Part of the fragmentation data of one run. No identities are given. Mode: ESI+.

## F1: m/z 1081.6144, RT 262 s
425.7498:999 426.2439:788 482.2911:661 572.3313:608 862.4812:487 784.9464:439 538.8340:437 390.2311:405 785.4465:387 572.8323:386 482.7926:365 455.2728:330 280.1666:327 539.3354:307 780.9496:285 205.1186:280 197.1290:262 298.1772:259 408.2255:239 729.4079:230 837.9934:223 837.4901:222 781.4506:220 169.1327:220 863.4830:214 785.9501:202 894.5381:199 230.1134:195

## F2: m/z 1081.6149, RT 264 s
425.7488:999 426.2420:806 482.2921:746 572.3305:668 390.2295:527 862.4778:462 538.8319:460 572.8342:440 482.7932:404 205.1179:355 455.2738:353 280.1655:350 784.9459:328 729.4040:311 785.4482:304 539.3328:294 169.1334:284 197.1270:278 781.4469:270 850.4947:234 780.9460:224 894.5367:215 298.1779:214 408.2245:211 918.8559:210 136.0760:210 785.9526:209 963.5845:209

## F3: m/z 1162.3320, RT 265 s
687.3848:999 687.8871:744 511.2882:455 1051.6022:405 226.1190:362 688.3861:317 624.3746:301 327.1678:259 469.2794:232 1052.6047:217 999.5720:215 436.2576:185 999.0695:183 309.1568:175 440.2508:167 244.1658:160 355.2354:153 422.2414:137 697.3773:130 1000.0685:127 323.1717:121 512.2937:114 1055.6132:111 688.8884:106 625.3783:103 1059.6263:102 696.4124:100 1056.1121:94

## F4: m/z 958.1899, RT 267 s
438.2354:999 226.1192:348 323.1724:303 439.2399:256 436.2567:156 138.0538:131 511.2880:131 624.3728:114 204.0864:105 341.1846:103 440.2505:97 366.1393:82 481.2657:82 168.0659:79 598.3122:72 274.0910:70 625.3768:65 183.1484:65 126.0562:61 325.2158:60 327.1681:60 470.2428:54 101.0712:53 697.3741:53 309.1543:51 116.0727:51 437.2561:51 325.1859:50

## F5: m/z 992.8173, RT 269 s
572.3327:999 197.1291:737 862.4818:726 603.3510:705 280.1661:701 205.1188:672 169.1340:646 426.2375:644 572.8327:598 729.4088:565 136.0756:560 721.4652:540 608.3795:532 298.1767:484 659.8930:451 495.2951:448 325.1882:447 603.8524:438 448.2316:434 230.1137:431 365.2083:419 282.1813:392 396.2253:385 211.1449:384 538.8302:361 834.5481:354 183.1497:352 424.2573:345

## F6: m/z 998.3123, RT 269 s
998.3137:999 197.1285:716 572.3323:613 169.1339:502 862.4783:450 603.3492:444 325.1884:428 376.1900:406 183.1492:391 261.1239:385 186.0769:365 204.0871:360 205.1178:343 136.0763:340 366.1400:326 211.1444:324 721.4641:312 729.4064:305 280.1681:297 572.8331:285 426.2361:280 298.1784:280 396.2260:280 230.1133:279 415.2587:273 608.3746:269 660.3905:269 495.2972:262

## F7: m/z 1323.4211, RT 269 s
1323.4209:999 608.3793:257 495.2943:247 721.4652:189 197.1281:187 424.2576:185 325.1885:160 396.2262:147 509.3114:128 862.4838:118 169.1332:104 609.3809:100 296.1971:98 622.3934:93 834.5510:92 784.9486:72 415.2548:71 496.2964:70 666.3634:65 1143.6586:63 863.4821:61 1200.1906:55 1155.1359:54 722.4728:54 835.5575:52 425.2596:52 1118.6580:51 1118.1517:49

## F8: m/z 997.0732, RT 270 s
197.1288:999 169.1334:788 572.3333:668 205.1187:667 572.8344:645 325.1888:635 183.1501:621 280.1668:604 426.2383:598 862.4828:556 729.4116:488 211.1452:487 136.0757:485 608.3766:454 204.0867:441 230.1141:440 448.2334:431 721.4678:431 495.2938:430 298.1772:429 396.2248:423 603.3508:403 415.2570:395 424.2576:391 863.4871:379 603.8517:365 282.1809:361 101.0708:356

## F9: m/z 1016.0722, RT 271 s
325.1887:999 396.2269:847 572.3328:769 169.1341:763 197.1300:663 143.1185:595 509.3118:581 973.5456:536 622.3959:512 862.4861:480 205.1190:445 973.2960:423 973.8011:410 572.8330:387 280.1674:368 729.4070:340 268.1669:329 171.1132:327 426.2379:323 211.1452:316 230.1151:304 415.2572:269 974.0482:263 448.2323:256 863.4880:245 282.1813:245 566.3317:243 298.1791:240

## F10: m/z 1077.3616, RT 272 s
572.3318:999 438.2455:873 280.1656:850 205.1194:759 572.8369:713 169.1342:702 426.2352:695 417.2341:676 862.4865:674 136.0752:579 298.1766:568 729.4105:567 772.4407:561 784.9480:542 530.3246:541 197.1296:535 408.2302:519 183.1496:462 473.7829:461 448.2356:457 863.4867:440 772.9448:436 381.7179:435 86.0963:427 282.1841:407 211.1452:393 230.1134:375 1059.6274:336

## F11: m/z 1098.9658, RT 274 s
354.1797:999 468.2628:866 300.1708:830 387.2043:819 369.1934:813 572.3317:811 453.2475:724 226.1194:657 552.3173:642 572.8348:577 862.4844:568 426.2362:560 956.0740:515 280.1656:512 205.1186:481 272.1755:458 906.5406:444 197.1294:432 141.1029:430 955.5695:406 906.0378:400 729.4053:371 136.0757:369 169.1345:363 873.5621:362 663.4091:334 486.2742:329 408.2269:321

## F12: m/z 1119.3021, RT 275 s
341.1836:999 226.1193:662 905.4941:189 1051.6038:188 511.2909:184 342.1866:180 887.4827:156 624.3731:135 323.1720:124 1052.6095:109 436.2563:100 327.1672:93 198.1243:93 440.2529:90 906.4962:87 227.1210:84 1059.6256:81 888.4874:80 533.3108:76 625.3814:64 697.3729:61 999.5748:58 355.2371:58 309.1568:55 719.3924:52 1056.1168:49 1053.6038:47 422.2419:46

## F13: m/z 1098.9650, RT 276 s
572.3321:999 300.1727:950 354.1785:948 387.2048:897 369.1948:838 468.2617:815 862.4822:765 426.2379:693 226.1182:680 552.3175:670 453.2473:646 205.1188:572 272.1762:570 280.1656:565 572.8343:532 141.1022:518 956.0755:488 197.1279:468 729.4092:447 298.1771:437 211.1449:436 906.5421:432 873.5589:425 906.0351:407 785.4460:372 784.9491:369 325.1888:368 486.2720:366

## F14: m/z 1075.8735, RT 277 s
215.1391:999 378.2036:224 310.2126:197 216.1439:158 213.1590:130 183.1505:125 552.3168:94 211.1426:89 423.2979:87 136.0745:83 354.1793:81 185.1638:80 453.2462:75 226.1201:69 379.2043:62 691.3559:60 954.5114:49 577.3093:46 86.0966:41 395.3031:39 311.2181:38 261.1266:34 212.1467:33 974.6079:32 355.1842:31 578.2808:31 266.1218:30

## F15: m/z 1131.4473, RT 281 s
310.2148:999 213.1597:843 183.1495:819 572.3306:713 211.1441:602 185.1642:591 426.2360:576 552.3194:536 423.2988:519 572.8318:510 280.1651:477 205.1195:460 862.4886:458 226.1198:452 453.2483:439 298.1757:385 784.9470:382 169.1335:359 354.1777:354 341.1812:328 408.2267:283 729.4123:270 863.4902:265 415.2550:260 311.2158:258 785.4443:252 136.0761:236 933.5153:232

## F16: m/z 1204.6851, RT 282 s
376.1891:999 255.1709:652 226.1190:555 261.1243:547 552.3153:540 183.1497:492 453.2495:490 436.2532:446 227.1750:417 1051.6021:406 511.2901:390 233.1284:387 211.1441:367 572.3269:366 354.1787:365 352.2256:336 624.3738:325 862.4847:286 1143.6460:277 205.1168:263 1165.6874:263 311.1987:251 1052.6046:237 323.1729:233 377.1882:231 1144.6521:221 327.1678:217 572.8373:213

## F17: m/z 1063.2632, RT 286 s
345.1792:999 226.1182:379 436.2576:234 346.1808:111 323.1750:80 198.1220:76 437.2656:73 780.4264:72 328.1514:71 183.1510:66 327.1674:65 555.3213:63 211.1452:58 408.2608:56 1049.5720:53 697.3790:52 230.1127:51 115.0856:50 227.1223:49 781.4227:48 248.1215:43 855.9922:42 347.1833:42 948.5242:38 679.3924:37 101.0697:34 598.3096:31 662.4294:30

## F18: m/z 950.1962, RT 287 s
286.1407:999 268.1297:847 381.2145:614 948.5228:588 399.2264:552 371.2304:358 211.1451:342 507.2253:315 326.2082:265 185.0929:259 948.1883:253 110.0709:192 226.1189:155 287.1439:149 183.1497:145 353.2209:144 157.0986:129 382.2177:127 363.2042:121 269.1317:114 245.1299:107 845.4246:106 242.1140:106 258.1452:104 400.2280:104 217.1335:100 439.2936:97 327.2066:92

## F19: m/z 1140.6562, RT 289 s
226.1198:999 624.3751:709 1051.6040:660 511.2905:539 323.1723:501 436.2570:424 183.1497:417 355.2358:376 354.1781:372 1052.6090:358 572.3330:333 211.1433:310 697.3756:304 862.4835:296 327.1673:269 426.2350:242 625.3730:231 205.1192:231 785.4503:224 453.2473:224 784.9525:222 952.5334:207 598.3098:206 440.2506:203 309.1568:200 552.3177:198 572.8365:198 526.3047:187

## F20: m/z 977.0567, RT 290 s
438.2369:999 226.1187:360 323.1727:309 439.2397:242 436.2578:171 624.3741:150 511.2896:124 183.1502:119 341.1819:104 116.0702:99 211.1450:98 440.2477:86 697.3743:84 855.9940:82 721.4344:69 856.4957:66 598.3044:64 324.1728:64 212.1424:63 470.2444:62 551.3231:61 198.1246:61 327.1662:61 452.2881:57 227.1058:56 295.1758:55 946.5399:54 735.4254:51

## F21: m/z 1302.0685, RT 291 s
438.2370:999 439.2399:237 323.1727:161 226.1190:122 624.3748:116 511.2895:90 436.2576:83 341.1817:71 440.2475:67 1051.6027:58 1059.6268:55 625.3771:41 327.1685:39 551.3218:38 697.3750:37 1204.6821:35 1060.6315:34

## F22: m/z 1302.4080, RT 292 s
438.2367:999 439.2398:218 323.1718:162 226.1188:123 624.3745:111 436.2586:82 511.2896:80 341.1830:71 440.2468:65 1051.6011:56 1059.6254:45 551.3220:40 327.1676:39 183.1503:38 625.3770:38 1204.6848:32 697.3749:31 1060.6312:31

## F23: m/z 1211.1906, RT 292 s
687.3856:999 687.8866:737 688.3896:320 226.1192:243 436.2574:213 511.2891:184 624.3748:150 323.1726:118 469.2789:117 327.1668:116 244.1660:106 688.8881:103 1204.6765:92 1059.6283:81 855.9908:72 1205.1804:72 309.1577:72 598.3033:69 1204.1824:68 946.5416:63 211.1443:63 440.2522:62 856.4981:62 408.2620:60 183.1488:60 470.2481:60 437.2631:56 697.3727:55

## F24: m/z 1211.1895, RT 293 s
687.3853:999 687.8865:714 688.3892:276 226.1187:231 436.2560:210 511.2883:167 624.3713:143 327.1661:133 469.2774:124 244.1659:101 323.1716:100 309.1557:84 440.2535:79 688.8907:78 1059.6279:74 1204.6775:71 211.1450:70 598.3041:70 183.1495:69 856.0009:68 697.3718:68 512.2902:67 437.2585:66 1205.1857:63 1204.1796:62 856.4989:56 422.2448:55 946.5427:55

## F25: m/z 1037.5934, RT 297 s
438.2354:999 226.1183:382 439.2388:229 323.1724:201 341.1809:153 183.1493:143 211.1430:135 436.2556:118 511.2944:93 598.3055:92 470.2443:90 640.3900:88 101.0702:81 187.1440:77 227.1053:77 440.2495:76 624.3735:75 640.8854:74 946.5379:72 342.1856:71 198.1228:68 507.2278:68 327.1672:66 339.2059:66 110.0705:62 893.4941:60 1015.8350:60 260.1039:60

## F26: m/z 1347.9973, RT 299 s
438.2361:999 439.2387:340 226.1186:240 323.1698:167 341.1837:163 440.2478:115 381.2162:109 511.2895:107 436.2562:99 624.3721:97 286.1429:77 551.3304:64 1061.6146:58 399.2220:57 327.1708:45 227.1092:44 1059.6200:44 410.2391:37 371.2321:34 437.2610:33 212.1441:32 408.2675:32 946.5620:32 625.3718:31 422.2457:31 596.3704:30

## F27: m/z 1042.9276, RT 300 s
438.2369:999 226.1192:328 439.2398:230 323.1720:205 436.2580:166 211.1443:141 183.1490:110 341.1832:99 640.3834:95 511.2922:89 598.3050:80 470.2455:79 327.1671:67 342.1864:64 624.3762:63 440.2483:62 946.5459:59 1016.0823:57 640.8857:55 484.7898:54 198.1234:52 893.4970:52 257.1262:52 697.3706:51 1016.3298:49 408.2633:49 339.2042:48 437.2596:47

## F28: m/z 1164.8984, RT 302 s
345.1779:999 226.1186:401 436.2561:274 780.4288:207 346.1803:163 381.2151:160 399.2256:140 286.1412:134 555.3162:127 268.1294:100 781.4307:78 437.2607:73 327.1670:72 371.2296:69 211.1450:64 408.2627:62 198.1243:62 183.1490:56 323.1722:53 227.1217:52 598.3043:51 507.2236:43 328.1505:43 248.1250:37 556.3206:35 185.0917:32 697.3687:32 470.2450:31

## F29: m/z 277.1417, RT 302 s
201.0464:999 219.0577:685 173.0492:81 202.0524:56 220.0608:33

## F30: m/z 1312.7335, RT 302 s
410.2413:999 340.1623:691 226.1186:672 566.3315:625 453.2494:551 1072.6064:492 367.2354:477 268.1665:465 862.4741:432 211.1434:424 480.3186:422 438.2358:378 733.4359:369 1311.2189:367 1072.0756:363 1071.5656:335 1011.2381:320 1052.0826:295 282.1799:281 183.1507:271 1051.5704:271 1073.6199:257 523.3258:255 344.1992:254 473.2440:252 1312.7247:247 567.3303:239 169.0967:237

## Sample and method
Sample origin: Homo sapiens
Instrument: maXis
Study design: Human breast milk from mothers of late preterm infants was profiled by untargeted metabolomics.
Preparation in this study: Milk extracted with ethanol; C18 reversed-phase UPLC on a Bruker maXis Impact, positive mode LC-MS/MS.
Run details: clinical group: healthy; method: C18 RP-UPLC, positive mode, Bruker maXis Impact; extract: ethanol; material: breast milk
Keywords: SEED, untargeted metabolomics, human breast milk
